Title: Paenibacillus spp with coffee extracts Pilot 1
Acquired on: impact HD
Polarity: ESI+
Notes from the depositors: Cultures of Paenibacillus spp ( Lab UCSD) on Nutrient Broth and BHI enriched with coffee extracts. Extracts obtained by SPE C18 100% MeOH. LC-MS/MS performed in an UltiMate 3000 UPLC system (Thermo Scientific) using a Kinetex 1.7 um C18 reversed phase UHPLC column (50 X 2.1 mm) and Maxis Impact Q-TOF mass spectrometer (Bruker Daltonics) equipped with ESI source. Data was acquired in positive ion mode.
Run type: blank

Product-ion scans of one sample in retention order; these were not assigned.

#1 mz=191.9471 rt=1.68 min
83.0198|5; 98.9389|3; 109.0044|5; 110.0366|23; 123.0096|15; 138.0351|100

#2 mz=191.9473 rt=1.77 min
83.0199|9; 98.9377|2; 109.0040|4; 110.0362|27; 123.0094|12; 138.0353|100

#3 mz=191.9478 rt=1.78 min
83.0204|7; 98.0220|3; 98.9384|2; 109.0050|4; 110.0360|22; 123.0089|16; 132.9260|2; 138.0351|100

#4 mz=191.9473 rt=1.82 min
83.0200|8; 98.9380|2; 109.0046|3; 110.0357|19; 123.0090|15; 138.0353|100

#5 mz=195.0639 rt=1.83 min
83.0202|8; 109.0044|4; 110.0359|28; 123.0097|19; 132.9262|7; 138.0352|100; 139.0380|4; 150.9395|6; 154.0445|4; 195.0635|24

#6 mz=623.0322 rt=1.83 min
331.9418|13; 393.9624|23; 413.9698|16; 415.9655|13; 455.9820|21; 475.9886|23; 477.9847|39; 540.0038|100; 558.0148|34; 623.0322|81

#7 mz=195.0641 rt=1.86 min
83.0206|6; 98.0227|4; 109.0039|6; 110.0359|26; 123.0095|18; 132.9262|5; 138.0353|100; 150.9400|6; 154.0450|6; 195.0635|25

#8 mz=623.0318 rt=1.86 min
331.9417|15; 393.9623|23; 413.9690|16; 415.9649|14; 455.9818|20; 475.9887|25; 477.9849|42; 540.0034|100; 558.0140|34; 623.0312|87

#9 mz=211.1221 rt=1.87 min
70.0228|52; 98.0225|34; 114.0567|21; 132.9243|18; 138.0974|71; 150.9388|19; 154.0449|100; 155.1264|18; 183.1236|16; 211.1219|54

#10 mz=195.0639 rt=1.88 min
70.0224|4; 83.0202|8; 109.0045|5; 110.0361|31; 123.0094|19; 132.9267|7; 138.0353|100; 150.9397|6; 154.0452|6; 195.0639|27

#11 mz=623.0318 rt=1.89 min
331.9418|12; 393.9615|23; 413.9692|15; 415.9649|13; 455.9815|20; 475.9889|21; 477.9848|36; 540.0033|100; 558.0150|35; 623.0314|81

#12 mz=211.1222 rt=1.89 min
70.0226|50; 98.0224|31; 114.0575|36; 132.9273|18; 138.0966|93; 150.9394|21; 154.0440|100; 155.1261|33; 183.1228|25; 211.1222|83

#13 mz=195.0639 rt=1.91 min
83.0202|7; 109.0051|6; 110.0361|27; 123.0099|19; 132.9265|6; 138.0353|100; 139.0379|3; 150.9398|6; 154.0443|5; 195.0635|22

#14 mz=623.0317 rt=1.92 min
331.9412|12; 393.9610|24; 413.9688|14; 415.9652|14; 455.9815|20; 475.9883|22; 477.9840|39; 540.0032|100; 558.0143|33; 623.0317|84

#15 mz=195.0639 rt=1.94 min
70.0215|3; 83.0201|9; 109.0039|5; 110.0358|27; 123.0097|17; 132.9270|5; 138.0354|100; 139.0383|4; 150.9400|6; 195.0636|23

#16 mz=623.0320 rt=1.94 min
331.9421|12; 393.9623|25; 413.9692|16; 415.9650|14; 455.9821|21; 475.9893|23; 477.9843|38; 540.0035|100; 558.0147|34; 623.0316|89

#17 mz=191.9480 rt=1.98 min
83.0203|4; 98.9392|2; 109.0040|5; 110.0361|26; 123.0105|13; 138.0351|100; 150.9376|2

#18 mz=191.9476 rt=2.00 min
83.0201|8; 98.9363|3; 109.0040|3; 110.0359|24; 123.0092|11; 138.0351|100

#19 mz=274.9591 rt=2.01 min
98.9380|100; 116.9517|34; 132.9248|18; 134.9655|13; 138.0369|25; 150.9389|13; 191.0620|9; 191.9472|8; 195.0647|50; 197.1107|8

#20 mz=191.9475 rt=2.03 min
83.0201|8; 109.0044|4; 110.0358|27; 111.0201|4; 123.0101|18; 138.0352|100

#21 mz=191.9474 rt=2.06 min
83.0203|8; 109.0044|3; 110.0357|23; 111.0208|2; 123.0097|13; 138.0353|100

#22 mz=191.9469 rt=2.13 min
83.0202|5; 109.0044|3; 110.0359|25; 123.0097|18; 132.9257|2; 138.0354|100

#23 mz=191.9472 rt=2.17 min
69.0017|2; 83.0200|5; 109.0029|3; 110.0361|26; 123.0099|12; 138.0351|100

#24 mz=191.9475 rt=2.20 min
69.0021|2; 83.0199|6; 109.0040|3; 110.0361|24; 123.0094|13; 138.0351|100

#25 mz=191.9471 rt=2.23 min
72.8952|2; 83.0198|5; 98.9375|2; 109.0041|4; 110.0361|22; 123.0092|15; 138.0352|100

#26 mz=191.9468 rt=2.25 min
83.0200|4; 98.9380|2; 109.0044|4; 110.0361|20; 123.0097|10; 138.0352|100

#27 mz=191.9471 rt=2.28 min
83.0208|5; 109.0047|6; 110.0359|29; 123.0091|17; 138.0353|100

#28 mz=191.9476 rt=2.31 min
83.0209|8; 109.0046|6; 110.0358|24; 123.0092|12; 138.0352|100

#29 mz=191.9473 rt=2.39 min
83.0198|9; 109.0037|4; 110.0363|26; 111.0208|2; 123.0103|16; 138.0352|100

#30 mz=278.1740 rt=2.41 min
91.0155|9; 98.9383|100; 105.0332|9; 116.9517|43; 134.9651|18; 191.0613|9; 195.0623|9; 205.0805|9; 218.0850|11; 233.1138|8

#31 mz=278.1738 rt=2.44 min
91.0175|8; 98.9381|100; 116.9515|32; 117.0348|9; 134.9659|14; 176.9851|7; 191.0629|10; 204.0686|6; 218.0867|13; 233.1137|8

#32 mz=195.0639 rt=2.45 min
70.0220|3; 83.0199|6; 109.0040|5; 110.0362|24; 123.0097|20; 132.9269|4; 138.0353|100; 139.0381|4; 154.0440|5; 195.0638|23

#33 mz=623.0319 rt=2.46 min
331.9411|14; 393.9617|25; 413.9693|16; 415.9642|16; 455.9812|21; 475.9883|24; 477.9838|43; 540.0031|100; 558.0144|37; 623.0311|85

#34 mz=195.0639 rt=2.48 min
83.0202|8; 109.0038|5; 110.0360|29; 123.0099|17; 124.0799|3; 132.9273|3; 138.0352|100; 139.0380|4; 154.0444|4; 195.0641|24

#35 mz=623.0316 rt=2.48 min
331.9418|12; 393.9626|23; 413.9689|15; 415.9655|14; 455.9819|21; 475.9894|25; 477.9850|40; 540.0038|100; 558.0151|35; 623.0320|80

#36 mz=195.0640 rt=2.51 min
83.0203|8; 98.0238|3; 109.0045|6; 110.0359|28; 123.0096|19; 132.9255|4; 138.0352|100; 139.0387|5; 154.0454|4; 195.0636|27

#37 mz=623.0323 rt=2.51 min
331.9415|12; 393.9615|24; 413.9696|15; 415.9647|13; 455.9810|19; 475.9879|24; 477.9839|38; 540.0029|100; 558.0141|32; 623.0311|78

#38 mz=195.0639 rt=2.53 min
70.0222|3; 83.0203|7; 109.0040|5; 110.0360|26; 123.0097|18; 132.9266|4; 138.0353|100; 139.0376|4; 154.0449|5; 195.0638|23

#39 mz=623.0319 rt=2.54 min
331.9422|14; 393.9621|25; 413.9695|15; 415.9652|15; 455.9820|21; 475.9897|23; 477.9844|40; 540.0034|100; 558.0153|35; 623.0316|82

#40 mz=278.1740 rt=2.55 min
98.9380|100; 116.9515|61; 117.0358|12; 120.0455|11; 134.9651|20; 179.0592|18; 191.0618|13; 194.9912|17; 204.0708|12; 218.0892|17

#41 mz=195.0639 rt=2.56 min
70.0222|3; 83.0201|8; 109.0040|6; 110.0362|27; 123.0096|15; 132.9262|3; 138.0354|100; 139.0382|4; 154.0442|5; 195.0639|23

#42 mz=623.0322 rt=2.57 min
331.9416|13; 393.9618|24; 413.9693|15; 415.9655|15; 455.9822|20; 475.9887|21; 477.9846|38; 540.0034|100; 558.0147|32; 623.0320|79

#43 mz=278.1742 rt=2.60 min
98.9379|100; 105.0343|16; 116.9516|27; 117.0353|13; 120.0477|10; 134.9653|37; 191.0595|16; 195.0673|11; 218.0870|12; 233.1125|16

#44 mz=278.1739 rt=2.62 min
98.9380|100; 116.9523|46; 117.0356|15; 120.0471|12; 134.9645|20; 152.9817|14; 155.0570|11; 191.0599|16; 195.0643|10; 218.0887|12

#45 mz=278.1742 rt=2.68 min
84.0417|11; 98.9385|100; 110.0342|9; 116.9519|35; 120.0474|9; 134.9664|16; 191.0613|14; 203.0646|9; 218.0892|12; 233.1089|11

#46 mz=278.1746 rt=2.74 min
91.0156|13; 98.9381|100; 110.0358|17; 116.9522|41; 117.0354|13; 134.9652|14; 152.9763|17; 191.0607|18; 203.0652|13; 218.0878|13

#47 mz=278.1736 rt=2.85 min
91.0158|21; 98.9383|100; 105.0344|15; 110.0366|18; 116.9510|24; 178.0544|13; 191.0625|18; 205.0795|14; 218.0863|26; 233.1108|22

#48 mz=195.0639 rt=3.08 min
83.0203|8; 109.0040|4; 110.0360|27; 123.0095|17; 138.0353|100; 139.0387|4; 154.0454|3; 195.0635|26

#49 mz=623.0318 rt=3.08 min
331.9419|12; 393.9620|23; 413.9692|15; 415.9644|15; 455.9815|20; 475.9887|22; 477.9848|39; 540.0031|100; 558.0142|35; 623.0304|83

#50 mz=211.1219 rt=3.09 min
70.0217|53; 72.0009|13; 86.0563|11; 98.0227|51; 114.0571|23; 138.0965|78; 150.9411|11; 154.0444|90; 183.1243|46; 211.1232|100

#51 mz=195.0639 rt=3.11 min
83.0200|8; 109.0039|6; 110.0363|28; 123.0096|16; 132.9273|3; 138.0353|100; 139.0389|4; 154.0448|3; 195.0634|23

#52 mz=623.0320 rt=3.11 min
331.9408|12; 393.9619|23; 413.9700|15; 415.9652|14; 455.9818|21; 475.9896|23; 477.9844|39; 540.0034|100; 558.0143|34; 623.0318|81

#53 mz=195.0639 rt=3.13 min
69.0015|2; 83.0201|8; 109.0038|4; 110.0360|26; 123.0096|17; 138.0353|100; 139.0378|3; 150.9392|2; 154.0438|3; 195.0636|26

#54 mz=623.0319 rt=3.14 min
331.9417|14; 393.9616|24; 413.9698|15; 415.9642|13; 455.9817|20; 475.9893|22; 477.9845|37; 540.0030|100; 558.0145|30; 623.0313|75

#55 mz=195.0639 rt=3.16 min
69.0019|3; 83.0203|10; 109.0042|5; 110.0358|28; 123.0092|17; 138.0352|100; 139.0387|4; 150.9395|2; 154.0455|3; 195.0635|28

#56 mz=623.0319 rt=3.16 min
331.9417|11; 393.9616|24; 413.9696|16; 415.9645|13; 455.9814|20; 475.9884|23; 477.9842|36; 540.0032|100; 558.0143|33; 623.0309|79

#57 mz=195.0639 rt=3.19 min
69.0008|2; 83.0198|9; 109.0041|6; 110.0361|29; 123.0097|17; 138.0351|100; 139.0374|4; 150.9396|2; 154.0443|4; 195.0634|27

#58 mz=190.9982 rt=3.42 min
69.0021|4; 83.0194|9; 84.0426|3; 98.9397|9; 109.0031|4; 110.0365|40; 116.9509|4; 123.0106|30; 130.9687|6; 138.0345|100

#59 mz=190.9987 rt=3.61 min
69.0016|4; 83.0196|12; 98.9390|7; 109.0051|8; 110.0353|41; 111.0206|4; 112.9555|4; 123.0101|18; 138.0353|100; 156.0480|4

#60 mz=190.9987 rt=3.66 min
69.0035|5; 81.0051|4; 82.0158|4; 83.0201|7; 98.9400|3; 109.0043|5; 110.0362|38; 123.0093|18; 134.9662|3; 138.0350|100
